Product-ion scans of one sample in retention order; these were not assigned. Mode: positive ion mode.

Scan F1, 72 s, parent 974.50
226.950 = 55%
232.897 = 39%
242.926 = 94%
258.897 = 28%
430.904 = 31%
818.775 = 40%
824.711 = 37%
952.803 = 36%
956.718 = 46%
956.766 = 66%
958.695 = 90%
958.809 = 40%
959.259 = 53%
962.683 = 40%
964.814 = 100%
966.733 = 27%
967.755 = 27%
970.734 = 97%

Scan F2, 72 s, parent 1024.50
226.954 = 100%
242.924 = 68%
258.903 = 28%
327.054 = 38%
682.796 = 27%
910.726 = 32%
934.749 = 40%
1001.720 = 33%
1010.686 = 33%
1012.718 = 76%
1012.829 = 25%
1013.750 = 33%
1014.709 = 50%
1015.743 = 25%
1016.683 = 59%
1016.790 = 25%
1020.317 = 34%
1020.714 = 42%

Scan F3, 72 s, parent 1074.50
122.925 = 22%
226.949 = 24%
242.926 = 100%
258.895 = 44%
890.797 = 25%
1052.720 = 31%
1054.317 = 44%
1054.739 = 41%
1056.716 = 81%
1061.752 = 34%
1063.543 = 20%
1064.766 = 20%
1068.225 = 44%
1069.797 = 20%
1070.199 = 27%
1070.522 = 27%
1071.696 = 34%
1072.695 = 34%

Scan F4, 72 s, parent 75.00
50.020 = 4%
51.025 = 6%
53.002 = 16%
53.018 = 4%
53.040 = 6%
55.056 = 10%
56.052 = 6%
59.049 = 100%
60.047 = 7%
61.029 = 22%
62.022 = 5%
65.039 = 8%
66.041 = 4%
67.049 = 3%
69.045 = 36%
70.064 = 7%
72.045 = 3%
72.082 = 13%

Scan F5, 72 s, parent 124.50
55.053 = 47%
58.063 = 41%
59.048 = 86%
65.038 = 63%
67.052 = 30%
68.980 = 52%
70.064 = 80%
73.063 = 56%
77.038 = 49%
78.041 = 24%
79.052 = 29%
81.069 = 45%
84.080 = 100%
90.975 = 41%
91.052 = 43%
107.083 = 28%
118.084 = 90%
121.027 = 28%

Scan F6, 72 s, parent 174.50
67.054 = 20%
68.982 = 70%
69.069 = 27%
77.038 = 22%
79.053 = 20%
90.975 = 100%
91.053 = 34%
93.064 = 24%
107.084 = 17%
110.008 = 44%
117.067 = 18%
121.026 = 21%
127.023 = 45%
129.028 = 23%
135.109 = 18%
149.021 = 53%
163.037 = 29%
170.096 = 19%

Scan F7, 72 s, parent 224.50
57.070 = 10%
80.945 = 12%
90.975 = 100%
93.069 = 13%
119.084 = 11%
121.027 = 11%
127.023 = 10%
129.067 = 17%
145.101 = 15%
149.021 = 36%
158.963 = 47%
164.920 = 36%
177.060 = 21%
205.157 = 75%
206.158 = 10%
217.190 = 11%
219.176 = 21%
220.181 = 26%

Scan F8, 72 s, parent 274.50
57.070 = 3%
80.947 = 4%
90.977 = 31%
121.029 = 5%
149.024 = 100%
150.027 = 18%
158.965 = 29%
161.098 = 3%
164.922 = 20%
191.078 = 12%
204.959 = 4%
205.089 = 9%
216.925 = 6%
226.954 = 37%
232.906 = 6%
235.206 = 4%
251.193 = 4%
271.196 = 4%

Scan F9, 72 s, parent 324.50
80.947 = 11%
90.978 = 70%
98.985 = 12%
106.952 = 27%
122.926 = 11%
164.922 = 100%
174.938 = 16%
177.061 = 56%
180.896 = 20%
191.078 = 92%
197.927 = 21%
204.958 = 29%
207.048 = 15%
226.953 = 16%
232.908 = 20%
242.927 = 24%
272.946 = 30%
301.142 = 28%

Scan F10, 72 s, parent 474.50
90.975 = 13%
158.963 = 36%
191.075 = 11%
207.033 = 7%
216.923 = 13%
221.083 = 13%
226.951 = 100%
272.943 = 12%
341.015 = 26%
342.017 = 8%
352.894 = 11%
362.926 = 32%
369.122 = 8%
429.089 = 21%
430.916 = 20%
445.118 = 26%
446.120 = 14%
447.122 = 8%

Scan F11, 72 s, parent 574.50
158.964 = 25%
216.924 = 11%
226.951 = 100%
232.902 = 17%
242.926 = 26%
294.940 = 11%
300.894 = 15%
327.047 = 8%
352.898 = 8%
362.927 = 36%
368.878 = 15%
420.883 = 13%
430.914 = 59%
436.867 = 11%
446.888 = 17%
504.862 = 9%
566.887 = 21%
572.845 = 11%

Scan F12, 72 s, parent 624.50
158.964 = 21%
216.921 = 11%
226.950 = 100%
242.925 = 29%
300.891 = 11%
352.894 = 11%
355.067 = 22%
362.926 = 46%
378.901 = 11%
420.881 = 11%
430.914 = 40%
488.864 = 12%
498.903 = 38%
504.854 = 12%
566.887 = 11%
572.841 = 11%
610.179 = 32%
611.184 = 19%

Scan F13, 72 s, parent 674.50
226.952 = 100%
242.927 = 55%
272.944 = 18%
327.055 = 18%
352.897 = 21%
362.929 = 36%
378.900 = 32%
408.920 = 26%
420.884 = 43%
430.918 = 45%
446.889 = 26%
514.880 = 19%
517.005 = 16%
544.893 = 21%
556.857 = 32%
566.890 = 18%
624.852 = 19%
650.862 = 17%

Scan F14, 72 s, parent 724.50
158.964 = 15%
226.951 = 100%
242.927 = 33%
327.051 = 13%
362.927 = 67%
368.882 = 14%
378.898 = 18%
408.923 = 13%
430.914 = 82%
436.869 = 18%
446.889 = 22%
498.912 = 17%
504.854 = 21%
566.883 = 40%
572.841 = 20%
634.880 = 12%
702.860 = 44%
708.824 = 19%

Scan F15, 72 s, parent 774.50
226.952 = 100%
242.926 = 38%
352.899 = 18%
362.927 = 71%
420.886 = 26%
430.914 = 78%
436.872 = 25%
446.891 = 17%
498.905 = 43%
566.892 = 31%
572.841 = 24%
624.851 = 17%
634.873 = 61%
640.823 = 27%
702.860 = 35%
760.823 = 35%
766.787 = 18%
770.850 = 55%

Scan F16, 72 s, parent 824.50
226.950 = 100%
242.925 = 41%
362.926 = 60%
408.917 = 19%
420.883 = 27%
430.912 = 79%
498.907 = 27%
504.848 = 20%
556.858 = 20%
566.888 = 46%
634.871 = 24%
640.830 = 21%
702.858 = 80%
708.817 = 24%
770.842 = 32%
776.809 = 22%
812.820 = 22%
816.844 = 24%

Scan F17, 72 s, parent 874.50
226.950 = 100%
242.925 = 51%
362.924 = 35%
378.898 = 21%
430.908 = 51%
446.886 = 31%
498.901 = 20%
566.878 = 27%
582.864 = 19%
612.880 = 20%
634.870 = 21%
702.849 = 29%
718.846 = 31%
750.802 = 22%
760.821 = 31%
770.861 = 35%
854.820 = 34%
860.762 = 41%

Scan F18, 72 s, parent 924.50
226.952 = 100%
242.927 = 50%
362.929 = 38%
430.918 = 59%
498.902 = 33%
566.886 = 26%
572.849 = 16%
634.883 = 25%
702.863 = 38%
708.821 = 18%
770.845 = 40%
776.808 = 23%
786.830 = 17%
838.832 = 21%
844.801 = 16%
906.820 = 52%
912.777 = 25%
922.775 = 20%

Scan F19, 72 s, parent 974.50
226.951 = 100%
242.925 = 68%
362.925 = 35%
430.915 = 41%
816.848 = 30%
828.795 = 28%
838.856 = 50%
844.779 = 38%
906.830 = 39%
950.770 = 34%
951.790 = 27%
952.748 = 28%
952.811 = 36%
960.750 = 28%
964.794 = 46%
965.809 = 41%
966.771 = 30%
970.791 = 39%

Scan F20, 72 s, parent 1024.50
226.952 = 100%
242.926 = 60%
430.918 = 40%
498.902 = 26%
698.807 = 21%
702.859 = 23%
760.789 = 23%
770.865 = 37%
838.854 = 25%
906.820 = 34%
1001.747 = 27%
1005.778 = 22%
1006.785 = 35%
1007.804 = 29%
1008.809 = 26%
1009.771 = 20%
1012.788 = 19%
1020.794 = 41%

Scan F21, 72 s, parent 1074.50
226.950 = 100%
242.927 = 77%
362.926 = 23%
430.914 = 38%
498.898 = 24%
718.823 = 20%
1050.747 = 30%
1051.821 = 27%
1053.753 = 34%
1053.827 = 21%
1058.753 = 21%
1062.762 = 27%
1063.763 = 20%
1066.767 = 37%
1068.791 = 27%
1069.734 = 34%
1071.796 = 28%
1072.260 = 23%

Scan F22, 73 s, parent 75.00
51.023 = 7%
53.001 = 22%
53.039 = 8%
55.054 = 10%
57.032 = 3%
57.056 = 5%
59.048 = 100%
60.050 = 10%
61.029 = 14%
62.021 = 9%
65.039 = 7%
69.043 = 31%
70.065 = 8%
72.043 = 6%
72.079 = 5%

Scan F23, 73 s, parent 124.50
55.053 = 42%
58.064 = 30%
59.049 = 65%
65.037 = 36%
68.981 = 30%
69.069 = 19%
70.064 = 87%
73.064 = 29%
77.039 = 28%
79.053 = 33%
84.079 = 100%
90.975 = 56%
91.053 = 34%
107.077 = 18%
110.006 = 20%
116.071 = 19%
118.083 = 43%
121.028 = 26%

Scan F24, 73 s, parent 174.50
55.054 = 8%
59.050 = 8%
68.982 = 19%
69.069 = 10%
83.042 = 10%
90.975 = 100%
91.053 = 9%
93.063 = 12%
110.007 = 22%
127.024 = 15%
128.063 = 9%
142.940 = 9%
149.023 = 28%
158.963 = 9%
161.099 = 11%
163.038 = 14%
164.921 = 12%
171.099 = 11%

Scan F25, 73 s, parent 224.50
57.070 = 4%
80.948 = 6%
90.978 = 100%
91.056 = 5%
106.951 = 5%
111.117 = 4%
127.025 = 4%
129.070 = 4%
145.102 = 5%
149.024 = 12%
158.965 = 26%
164.922 = 19%
177.062 = 12%
177.128 = 6%
205.159 = 22%
206.163 = 6%
219.177 = 5%
220.183 = 6%

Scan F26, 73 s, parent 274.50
57.071 = 3%
80.948 = 4%
90.977 = 48%
121.028 = 4%
149.024 = 100%
150.028 = 12%
158.965 = 69%
159.967 = 3%
161.095 = 3%
164.922 = 34%
191.078 = 22%
204.957 = 4%
205.087 = 7%
207.044 = 3%
216.923 = 5%
226.953 = 72%
232.909 = 13%
259.205 = 3%

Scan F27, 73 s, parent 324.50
90.977 = 49%
106.950 = 14%
158.964 = 12%
164.921 = 94%
174.940 = 17%
177.060 = 54%
180.894 = 17%
191.077 = 100%
192.078 = 10%
197.926 = 9%
204.958 = 20%
207.047 = 9%
226.951 = 16%
232.910 = 23%
242.928 = 30%
248.878 = 7%
272.943 = 46%
301.140 = 29%

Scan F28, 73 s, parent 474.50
90.976 = 12%
158.965 = 38%
191.078 = 12%
216.925 = 12%
226.952 = 100%
227.957 = 10%
272.945 = 11%
294.939 = 10%
327.056 = 10%
341.020 = 13%
352.901 = 11%
362.928 = 53%
408.922 = 8%
429.091 = 12%
430.915 = 36%
445.120 = 18%
446.125 = 10%
447.121 = 8%

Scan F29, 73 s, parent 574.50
158.964 = 24%
216.921 = 6%
226.951 = 100%
227.955 = 7%
232.906 = 9%
242.926 = 17%
294.937 = 8%
300.896 = 12%
362.926 = 37%
368.882 = 9%
378.900 = 7%
420.885 = 9%
430.913 = 48%
431.917 = 7%
436.870 = 8%
446.888 = 11%
498.901 = 10%
566.890 = 16%

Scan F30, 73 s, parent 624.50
158.964 = 20%
226.952 = 100%
242.927 = 21%
294.941 = 7%
300.897 = 11%
352.897 = 7%
362.928 = 51%
368.882 = 10%
378.904 = 11%
420.884 = 9%
430.916 = 51%
436.869 = 12%
446.891 = 8%
498.901 = 35%
504.859 = 14%
566.892 = 20%
572.844 = 11%
610.183 = 12%

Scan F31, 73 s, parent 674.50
158.965 = 22%
226.953 = 100%
242.927 = 45%
327.050 = 14%
352.898 = 17%
362.931 = 36%
378.904 = 23%
408.919 = 23%
420.891 = 25%
430.915 = 53%
446.890 = 23%
498.901 = 19%
514.877 = 16%
531.016 = 12%
544.896 = 17%
556.862 = 23%
566.894 = 18%
634.876 = 13%

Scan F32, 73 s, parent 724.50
158.965 = 16%
226.952 = 100%
242.928 = 24%
294.940 = 12%
300.895 = 11%
362.928 = 61%
368.881 = 11%
430.916 = 91%
436.870 = 17%
446.890 = 15%
498.904 = 24%
504.857 = 13%
566.891 = 50%
572.838 = 15%
634.875 = 20%
640.836 = 11%
702.866 = 43%
708.820 = 14%

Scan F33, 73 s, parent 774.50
226.952 = 100%
242.926 = 24%
362.927 = 73%
378.900 = 14%
420.884 = 16%
430.913 = 78%
436.867 = 17%
446.887 = 18%
498.902 = 49%
504.856 = 16%
566.887 = 40%
572.843 = 18%
624.846 = 14%
634.874 = 58%
640.824 = 24%
702.862 = 42%
760.820 = 24%
770.848 = 65%

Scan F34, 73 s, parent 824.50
158.962 = 13%
226.951 = 96%
242.922 = 21%
327.049 = 13%
362.927 = 62%
408.912 = 12%
430.914 = 100%
498.900 = 40%
504.861 = 13%
566.888 = 66%
572.836 = 17%
634.873 = 35%
692.836 = 19%
702.864 = 81%
708.820 = 14%
770.853 = 33%
776.796 = 13%
816.843 = 24%

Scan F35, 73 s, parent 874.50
158.966 = 18%
226.954 = 100%
242.927 = 40%
362.931 = 37%
378.906 = 18%
430.917 = 45%
446.890 = 22%
498.906 = 20%
556.857 = 15%
566.891 = 26%
582.867 = 16%
634.883 = 19%
702.868 = 20%
718.835 = 26%
760.829 = 15%
770.855 = 14%
854.823 = 39%
872.835 = 14%

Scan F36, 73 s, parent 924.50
158.966 = 16%
226.952 = 100%
242.927 = 36%
362.928 = 51%
430.915 = 74%
498.900 = 41%
566.888 = 36%
634.877 = 34%
640.843 = 15%
702.864 = 41%
770.851 = 58%
786.820 = 16%
838.843 = 28%
844.797 = 22%
906.829 = 86%
907.821 = 16%
912.779 = 40%
914.817 = 15%

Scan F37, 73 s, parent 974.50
226.952 = 100%
242.927 = 45%
362.926 = 38%
430.913 = 49%
498.901 = 23%
566.887 = 39%
634.872 = 23%
702.865 = 46%
770.846 = 32%
776.793 = 16%
816.830 = 17%
838.836 = 46%
906.835 = 23%
912.777 = 20%
952.817 = 31%
958.778 = 22%
964.780 = 30%
970.760 = 20%

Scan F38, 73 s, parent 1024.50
226.951 = 100%
242.927 = 39%
362.921 = 26%
430.911 = 38%
566.885 = 21%
634.878 = 27%
702.863 = 20%
770.848 = 31%
838.835 = 23%
906.825 = 28%
912.779 = 22%
974.812 = 33%
980.751 = 17%
1003.800 = 18%
1008.809 = 36%
1010.778 = 20%
1011.788 = 23%
1020.801 = 20%

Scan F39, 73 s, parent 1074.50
226.950 = 100%
242.924 = 55%
362.925 = 26%
430.912 = 30%
702.859 = 20%
974.837 = 20%
1032.768 = 20%
1050.777 = 31%
1052.773 = 19%
1053.779 = 22%
1054.788 = 20%
1056.786 = 27%
1058.764 = 25%
1061.802 = 20%
1066.781 = 20%
1070.736 = 28%
1071.777 = 24%
1072.779 = 21%

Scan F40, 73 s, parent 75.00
51.021 = 8%
53.000 = 15%
53.036 = 4%
55.017 = 7%
55.053 = 4%
56.048 = 4%
59.047 = 100%
60.050 = 6%
61.027 = 8%
62.026 = 5%
65.038 = 5%
69.043 = 14%
70.062 = 6%
72.078 = 3%

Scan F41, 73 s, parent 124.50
56.049 = 19%
58.064 = 14%
59.049 = 42%
65.038 = 41%
67.054 = 19%
68.981 = 26%
70.064 = 67%
73.063 = 19%
77.037 = 25%
81.068 = 15%
84.080 = 100%
90.975 = 40%
91.053 = 29%
110.009 = 12%
116.068 = 15%
118.084 = 25%
121.027 = 16%
121.063 = 12%

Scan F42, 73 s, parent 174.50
55.055 = 7%
68.983 = 13%
69.072 = 6%
77.039 = 10%
79.053 = 6%
90.977 = 100%
91.055 = 12%
105.034 = 6%
110.010 = 11%
127.024 = 11%
128.027 = 6%
129.066 = 13%
149.025 = 21%
157.085 = 6%
158.965 = 9%
163.041 = 12%
164.922 = 6%
169.099 = 7%

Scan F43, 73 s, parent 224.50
80.948 = 4%
90.977 = 100%
106.952 = 5%
129.072 = 4%
145.101 = 3%
149.025 = 9%
158.965 = 43%
164.922 = 18%
177.062 = 14%
191.077 = 3%
205.160 = 20%
206.164 = 4%
207.035 = 3%
207.174 = 4%
217.111 = 3%
219.176 = 5%
220.182 = 7%

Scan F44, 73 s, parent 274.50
80.946 = 6%
90.975 = 92%
149.022 = 88%
150.024 = 8%
158.963 = 100%
164.920 = 41%
191.076 = 23%
204.956 = 5%
205.087 = 6%
216.923 = 13%
218.919 = 4%
222.877 = 3%
226.950 = 99%
227.953 = 5%
228.957 = 4%
232.906 = 18%

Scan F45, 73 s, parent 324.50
80.948 = 6%
90.976 = 30%
106.949 = 12%
158.964 = 9%
164.920 = 76%
174.938 = 12%
177.060 = 50%
180.896 = 11%
191.077 = 100%
192.081 = 8%
204.958 = 14%
207.050 = 9%
216.925 = 6%
226.950 = 12%
232.906 = 20%
242.925 = 21%
272.945 = 29%
301.143 = 25%

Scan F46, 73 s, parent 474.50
90.977 = 12%
158.964 = 43%
191.077 = 9%
216.923 = 14%
218.920 = 5%
226.952 = 100%
227.957 = 10%
272.946 = 7%
294.941 = 8%
327.052 = 7%
341.020 = 7%
352.902 = 9%
362.929 = 41%
363.930 = 5%
420.888 = 7%
429.090 = 6%
430.917 = 29%
445.119 = 7%

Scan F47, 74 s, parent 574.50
158.964 = 25%
216.923 = 11%
226.951 = 100%
227.954 = 8%
232.906 = 9%
242.925 = 14%
294.939 = 10%
300.896 = 10%
352.899 = 9%
362.927 = 40%
368.881 = 7%
420.885 = 13%
430.915 = 47%
431.921 = 7%
436.870 = 9%
446.891 = 9%
498.903 = 10%
566.892 = 17%

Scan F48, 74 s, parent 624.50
158.965 = 23%
216.924 = 16%
226.953 = 100%
242.929 = 19%
294.943 = 9%
300.899 = 11%
352.900 = 13%
362.929 = 54%
368.884 = 10%
378.902 = 9%
420.887 = 17%
430.916 = 50%
436.870 = 12%
488.875 = 10%
498.906 = 34%
504.858 = 12%
566.891 = 16%
572.847 = 9%

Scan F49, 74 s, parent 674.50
158.964 = 18%
216.923 = 18%
226.951 = 100%
242.927 = 23%
352.899 = 21%
362.927 = 33%
378.901 = 12%
408.919 = 10%
420.885 = 33%
422.883 = 11%
430.915 = 40%
446.890 = 11%
488.870 = 12%
498.901 = 12%
556.861 = 26%
558.857 = 10%
566.890 = 12%
624.845 = 15%

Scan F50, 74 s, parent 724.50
158.964 = 16%
226.952 = 100%
242.927 = 23%
294.941 = 11%
362.928 = 62%
378.902 = 12%
430.916 = 91%
431.919 = 9%
436.870 = 13%
446.886 = 13%
498.904 = 28%
504.857 = 12%
566.891 = 49%
572.844 = 15%
634.882 = 22%
640.827 = 12%
702.865 = 48%
708.818 = 15%

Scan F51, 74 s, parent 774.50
158.965 = 18%
226.952 = 100%
242.927 = 23%
352.899 = 22%
362.927 = 64%
420.885 = 32%
430.915 = 78%
488.870 = 20%
498.902 = 44%
556.857 = 19%
566.890 = 36%
624.846 = 28%
634.880 = 46%
640.826 = 15%
692.837 = 24%
702.866 = 29%
760.821 = 33%
770.852 = 46%

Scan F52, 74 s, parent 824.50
158.964 = 21%
226.951 = 100%
242.926 = 30%
352.896 = 19%
362.925 = 64%
420.886 = 32%
430.913 = 93%
498.902 = 37%
556.863 = 22%
566.890 = 62%
572.839 = 20%
624.846 = 19%
634.876 = 37%
692.834 = 35%
694.834 = 18%
702.866 = 73%
760.819 = 22%
770.848 = 32%

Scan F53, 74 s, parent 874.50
158.965 = 16%
226.953 = 100%
242.927 = 26%
362.929 = 31%
420.889 = 21%
430.918 = 43%
446.888 = 13%
488.875 = 14%
498.905 = 18%
556.864 = 14%
566.892 = 15%
624.850 = 22%
692.840 = 17%
702.866 = 16%
718.825 = 12%
760.828 = 29%
854.814 = 15%
872.831 = 12%

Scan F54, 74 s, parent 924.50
158.964 = 15%
226.951 = 100%
242.925 = 27%
362.929 = 37%
430.914 = 44%
498.898 = 24%
566.890 = 23%
634.875 = 21%
692.832 = 11%
702.858 = 28%
770.854 = 36%
838.829 = 21%
844.796 = 11%
902.761 = 17%
904.774 = 12%
906.825 = 49%
912.776 = 23%
922.794 = 15%

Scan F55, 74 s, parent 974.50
158.965 = 16%
226.953 = 100%
242.927 = 29%
362.928 = 26%
430.915 = 45%
566.884 = 22%
692.830 = 21%
702.865 = 20%
760.829 = 17%
770.846 = 16%
828.812 = 20%
838.834 = 28%
954.761 = 16%
964.786 = 36%
966.789 = 16%
967.773 = 16%
970.759 = 17%
972.769 = 15%

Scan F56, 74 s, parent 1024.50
158.964 = 19%
226.951 = 100%
242.926 = 35%
362.928 = 30%
430.913 = 31%
498.900 = 19%
566.884 = 19%
692.829 = 18%
702.860 = 17%
760.829 = 15%
770.852 = 17%
896.799 = 20%
906.825 = 19%
974.811 = 18%
1003.784 = 27%
1008.801 = 15%
1016.775 = 14%
1022.760 = 19%

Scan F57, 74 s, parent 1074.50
158.964 = 18%
226.952 = 100%
242.927 = 35%
362.925 = 26%
430.916 = 28%
1032.783 = 18%
1050.792 = 27%
1060.766 = 19%
1061.754 = 17%
1062.762 = 18%
1064.736 = 16%
1066.769 = 33%
1067.778 = 18%
1068.779 = 21%
1069.768 = 19%
1070.750 = 27%
1071.780 = 37%
1072.785 = 19%

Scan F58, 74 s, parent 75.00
51.022 = 8%
53.001 = 24%
53.038 = 8%
55.053 = 12%
56.049 = 7%
59.048 = 100%
60.044 = 5%
61.027 = 17%
65.038 = 6%
67.057 = 7%
68.048 = 5%
69.042 = 19%
70.063 = 18%
72.079 = 5%
73.063 = 5%

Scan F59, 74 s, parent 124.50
55.053 = 15%
56.049 = 17%
59.048 = 43%
64.014 = 21%
65.037 = 21%
67.054 = 14%
68.982 = 14%
70.064 = 64%
73.063 = 18%
77.038 = 17%
80.947 = 27%
82.943 = 13%
84.080 = 100%
90.975 = 44%
91.054 = 16%
110.009 = 15%
116.071 = 18%
118.083 = 20%

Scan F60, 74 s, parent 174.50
68.982 = 9%
80.947 = 12%
82.945 = 10%
90.977 = 100%
91.054 = 8%
93.070 = 8%
110.010 = 10%
127.024 = 8%
129.040 = 7%
135.101 = 8%
149.025 = 17%
153.133 = 6%
157.085 = 10%
158.964 = 10%
161.097 = 6%
164.921 = 21%
169.094 = 14%
171.100 = 12%

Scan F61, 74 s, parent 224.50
80.948 = 21%
82.945 = 7%
90.977 = 100%
106.951 = 5%
129.068 = 4%
149.023 = 9%
158.965 = 44%
164.921 = 16%
177.059 = 11%
191.074 = 5%
205.158 = 19%
217.108 = 3%
219.173 = 4%
220.181 = 5%

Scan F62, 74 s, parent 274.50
80.947 = 26%
82.944 = 9%
90.976 = 100%
149.023 = 72%
150.024 = 7%
158.964 = 80%
164.920 = 40%
191.076 = 17%
204.960 = 4%
205.089 = 4%
216.923 = 25%
218.919 = 11%
222.883 = 3%
226.951 = 75%
227.957 = 4%
232.908 = 10%

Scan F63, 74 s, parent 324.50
80.947 = 17%
90.976 = 22%
158.962 = 10%
164.919 = 51%
174.937 = 11%
177.060 = 49%
191.076 = 100%
192.078 = 8%
197.928 = 7%
204.956 = 10%
216.923 = 35%
218.918 = 15%
226.951 = 15%
232.909 = 15%
242.924 = 19%
272.944 = 16%
301.141 = 26%
306.979 = 8%

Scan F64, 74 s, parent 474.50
90.977 = 14%
158.964 = 46%
191.078 = 13%
216.924 = 41%
218.920 = 15%
226.952 = 100%
227.955 = 8%
232.903 = 8%
294.941 = 6%
327.055 = 7%
352.901 = 21%
354.897 = 8%
362.929 = 33%
410.858 = 7%
420.887 = 16%
422.884 = 7%
430.918 = 22%
445.124 = 5%

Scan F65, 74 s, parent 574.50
158.963 = 22%
216.923 = 26%
218.920 = 8%
226.951 = 100%
227.953 = 23%
232.901 = 9%
242.925 = 10%
294.938 = 9%
352.897 = 17%
354.893 = 7%
362.925 = 29%
420.885 = 23%
422.884 = 9%
430.913 = 33%
436.865 = 7%
498.901 = 9%
556.861 = 9%
566.890 = 13%

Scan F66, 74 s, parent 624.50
158.965 = 24%
216.924 = 34%
218.920 = 13%
226.952 = 100%
232.902 = 9%
242.927 = 14%
352.900 = 26%
354.896 = 9%
362.928 = 37%
410.857 = 11%
420.887 = 26%
422.885 = 10%
430.915 = 32%
488.876 = 19%
498.904 = 21%
556.862 = 11%
566.891 = 11%
614.820 = 9%

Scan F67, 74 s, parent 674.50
158.965 = 20%
216.923 = 36%
218.921 = 14%
226.952 = 100%
242.927 = 15%
352.901 = 32%
354.899 = 10%
362.928 = 26%
410.858 = 18%
412.855 = 12%
420.886 = 42%
422.884 = 15%
430.915 = 27%
488.874 = 15%
546.834 = 15%
548.831 = 10%
556.860 = 27%
624.849 = 14%

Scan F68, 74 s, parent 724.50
158.964 = 20%
216.923 = 24%
226.951 = 100%
242.925 = 23%
352.897 = 20%
362.926 = 42%
410.857 = 20%
420.885 = 22%
430.914 = 60%
478.842 = 13%
498.902 = 16%
546.829 = 15%
566.890 = 30%
614.820 = 21%
634.872 = 13%
682.807 = 13%
702.863 = 27%
708.812 = 12%

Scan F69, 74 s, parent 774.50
158.963 = 16%
216.923 = 25%
226.951 = 100%
352.898 = 27%
362.926 = 39%
420.884 = 35%
430.913 = 43%
488.870 = 20%
498.897 = 19%
556.859 = 19%
614.816 = 18%
624.847 = 28%
634.874 = 18%
692.832 = 20%
750.791 = 21%
752.793 = 16%
760.822 = 30%
770.850 = 19%

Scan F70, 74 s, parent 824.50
158.963 = 17%
216.923 = 19%
226.951 = 100%
242.925 = 18%
352.897 = 19%
362.925 = 34%
410.857 = 16%
420.884 = 33%
430.913 = 43%
556.861 = 20%
566.885 = 19%
682.806 = 25%
684.803 = 18%
692.836 = 29%
702.862 = 24%
808.756 = 18%
818.777 = 26%
820.780 = 18%

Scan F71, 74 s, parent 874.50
158.965 = 19%
216.925 = 14%
226.953 = 100%
242.927 = 21%
352.902 = 16%
362.930 = 21%
420.889 = 20%
430.919 = 23%
556.865 = 13%
614.824 = 13%
624.851 = 15%
682.809 = 16%
692.838 = 14%
750.798 = 19%
752.792 = 14%
760.830 = 17%
818.779 = 12%
866.727 = 14%

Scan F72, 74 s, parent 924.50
158.964 = 19%
216.923 = 14%
226.953 = 100%
242.927 = 26%
352.897 = 8%
362.929 = 19%
420.890 = 9%
430.914 = 20%
498.901 = 9%
634.878 = 9%
702.865 = 8%
770.855 = 10%
808.773 = 8%
902.733 = 17%
904.748 = 12%
906.827 = 20%
912.774 = 10%
922.752 = 8%

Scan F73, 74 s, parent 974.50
158.964 = 16%
216.922 = 11%
226.951 = 100%
242.925 = 22%
362.927 = 20%
420.884 = 13%
430.915 = 18%
556.864 = 10%
682.805 = 12%
692.837 = 13%
818.771 = 11%
828.807 = 12%
954.750 = 20%
955.753 = 11%
956.749 = 17%
959.760 = 11%
962.746 = 11%
964.773 = 20%

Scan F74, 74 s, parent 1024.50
158.965 = 15%
216.924 = 11%
226.953 = 100%
242.928 = 29%
362.930 = 16%
430.917 = 14%
1004.691 = 19%
1005.697 = 12%
1006.729 = 15%
1012.724 = 23%
1013.708 = 14%
1014.714 = 24%
1016.706 = 15%
1017.725 = 11%
1018.713 = 18%
1019.722 = 11%
1020.682 = 13%
1022.743 = 29%

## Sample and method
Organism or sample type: Homo sapiens
MS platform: TripleTOF 5600+
Method: SWATH positive mode
Clinical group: NASH with hepatocellular carcinoma
Material: serum
Project: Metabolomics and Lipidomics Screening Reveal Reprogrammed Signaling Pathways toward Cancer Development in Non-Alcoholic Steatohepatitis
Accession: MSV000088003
